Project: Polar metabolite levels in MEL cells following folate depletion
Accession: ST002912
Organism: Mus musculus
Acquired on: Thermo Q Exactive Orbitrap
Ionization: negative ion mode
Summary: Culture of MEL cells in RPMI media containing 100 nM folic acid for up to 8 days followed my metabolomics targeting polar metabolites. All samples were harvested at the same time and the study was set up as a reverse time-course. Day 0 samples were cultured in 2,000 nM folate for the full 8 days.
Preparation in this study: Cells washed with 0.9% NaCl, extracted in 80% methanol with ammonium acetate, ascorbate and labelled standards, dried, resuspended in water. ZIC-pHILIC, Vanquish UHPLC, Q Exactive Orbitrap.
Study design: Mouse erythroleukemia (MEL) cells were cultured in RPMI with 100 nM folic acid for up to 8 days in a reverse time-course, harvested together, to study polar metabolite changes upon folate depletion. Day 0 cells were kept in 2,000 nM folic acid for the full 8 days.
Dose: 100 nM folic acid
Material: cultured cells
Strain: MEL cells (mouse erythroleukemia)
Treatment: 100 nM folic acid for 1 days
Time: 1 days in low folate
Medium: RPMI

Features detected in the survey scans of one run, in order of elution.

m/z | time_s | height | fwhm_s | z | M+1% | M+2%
281.100 | 269 | 6.1e4 | 44 | - | - | -
221.094 | 269 | 5.6e4 | 20 | - | - | -
92.975 | 269 | 4.7e4 | 23 | - | - | -
116.983 | 269 | 3.5e4 | 42 | - | - | -
200.174 | 269 | 3.5e4 | 156 | - | - | -
135.971 | 271 | 3.9e5 | 308 | - | - | -
177.041 | 271 | 8.5e4 | 36 | - | - | -
198.151 | 271 | 3.1e4 | 26 | - | - | -
107.934 | 271 | 3.0e4 | 85 | - | - | -
261.150 | 271 | 2.9e4 | 28 | - | - | -
295.996 | 271 | 2.7e4 | 16 | - | - | -
265.063 | 271 | 2.5e4 | 12 | - | - | -
194.083 | 271 | 2.4e4 | 17 | - | - | -
96.978 | 272 | 4.4e5 | 12 | - | - | -
168.053 | 272 | 1.6e5 | 16 | - | - | -
277.018 | 272 | 1.4e5 | 12 | - | - | -
273.093 | 272 | 3.2e4 | 64 | - | - | -
168.067 | 272 | 3.1e4 | 25 | - | - | -
141.007 | 272 | 2.9e4 | 29 | - | - | -
177.093 | 272 | 2.8e4 | 23 | - | - | -
486.133 | 272 | 2.7e4 | 20 | - | - | -
150.002 | 272 | 2.6e4 | 32 | - | - | -
226.109 | 272 | 2.5e4 | 10 | - | - | -
172.002 | 272 | 2.3e4 | 10 | - | - | -
122.968 | 273 | 5.5e5 | 54 | - | - | -
77.970 | 273 | 4.2e4 | 92 | - | - | -
327.191 | 273 | 4.0e4 | 67 | - | - | -
178.073 | 273 | 3.8e4 | 25 | - | - | -
164.021 | 273 | 3.2e4 | 9 | - | - | -
200.942 | 273 | 2.9e4 | 7 | - | - | -
180.016 | 273 | 2.8e4 | 70 | - | - | -
235.135 | 273 | 2.7e4 | 23 | - | - | -
390.092 | 273 | 2.6e4 | 10 | - | - | -
260.929 | 273 | 2.4e4 | 16 | - | - | -
243.081 | 275 | 5.2e5 | 39 | 1 | 11 | -
144.103 | 275 | 5.8e4 | 22 | - | - | -
515.197 | 275 | 5.4e4 | 26 | - | - | -
360.081 | 275 | 4.7e4 | 15 | - | - | -
460.332 | 275 | 3.9e4 | 61 | - | - | -
139.052 | 275 | 2.8e4 | 32 | - | - | -
146.083 | 275 | 2.6e4 | 19 | - | - | -
120.057 | 275 | 2.4e4 | 15 | - | - | -
279.085 | 276 | 1.3e5 | 22 | - | - | -
358.065 | 276 | 8.8e4 | 16 | - | - | -
162.013 | 276 | 6.0e4 | 35 | - | - | -
94.950 | 276 | 4.1e4 | 38 | - | - | -
297.918 | 276 | 2.7e4 | 10 | - | - | -
134.048 | 278 | 4.2e5 | 23 | - | - | -
381.032 | 278 | 1.1e5 | 26 | - | - | -
411.043 | 278 | 9.9e4 | 20 | - | - | -
133.016 | 278 | 7.7e4 | 10 | - | - | -
152.981 | 278 | 7.6e4 | 30 | - | - | -
164.058 | 278 | 7.2e4 | 15 | - | - | -
129.024 | 278 | 4.2e4 | 48 | - | - | -
95.006 | 278 | 3.3e4 | 13 | - | - | -
234.151 | 278 | 3.1e4 | 57 | - | - | -
244.131 | 278 | 2.8e4 | 22 | - | - | -
71.014 | 279 | 4.5e5 | 35 | - | - | -
130.051 | 279 | 4.2e5 | 9 | - | - | -
210.987 | 279 | 1.8e5 | 22 | - | - | -
182.992 | 279 | 1.0e5 | 32 | - | - | -
250.979 | 279 | 6.4e4 | 33 | - | - | -
455.161 | 279 | 6.2e4 | 23 | - | - | -
139.002 | 279 | 5.9e4 | 25 | - | - | -
185.013 | 279 | 4.8e4 | 22 | - | - | -
220.108 | 279 | 4.6e4 | 39 | - | - | -
316.951 | 279 | 3.9e4 | 23 | - | - | -
193.087 | 279 | 2.8e4 | 102 | - | - | -
149.046 | 281 | 1.9e5 | 33 | - | - | -
288.930 | 281 | 1.7e5 | 22 | - | - | -
240.086 | 281 | 1.2e5 | 38 | - | - | -
389.018 | 281 | 9.6e4 | 17 | - | - | -
501.181 | 281 | 4.2e4 | 28 | - | - | -
196.011 | 281 | 4.1e4 | 120 | - | - | -
370.957 | 281 | 3.8e4 | 23 | - | - | -
213.114 | 281 | 3.1e4 | 33 | - | - | -
96.978 | 282 | 4.2e5 | 12 | - | - | -
135.945 | 282 | 2.9e5 | 12 | - | - | -
243.013 | 282 | 1.3e5 | 29 | - | - | -
110.976 | 282 | 1.2e5 | 22 | - | - | -
395.048 | 282 | 5.9e4 | 32 | - | - | -
125.900 | 282 | 5.2e4 | 38 | - | - | -
186.041 | 282 | 4.4e4 | 19 | - | - | -
178.994 | 282 | 4.3e4 | 29 | - | - | -
275.168 | 282 | 3.5e4 | 45 | - | - | -
320.957 | 282 | 3.5e4 | 13 | - | - | -
226.960 | 282 | 2.5e4 | 19 | - | - | -
114.936 | 284 | 1.4e5 | 14 | - | - | -
213.125 | 284 | 4.0e4 | 47 | - | - | -
119.024 | 284 | 3.3e4 | 13 | - | - | -
141.056 | 284 | 3.1e4 | 49 | - | - | -
363.022 | 284 | 3.0e4 | 7 | - | - | -
174.057 | 284 | 2.9e4 | 13 | - | - | -
232.925 | 285 | 2.4e5 | 4 | - | - | -
118.023 | 285 | 1.2e5 | 32 | - | - | -
381.021 | 285 | 4.8e4 | 23 | - | - | -
300.988 | 285 | 4.3e4 | 13 | - | - | -
322.078 | 285 | 3.8e4 | 41 | - | - | -
212.166 | 285 | 3.5e4 | 73 | - | - | -
215.093 | 285 | 3.1e4 | 13 | - | - | -
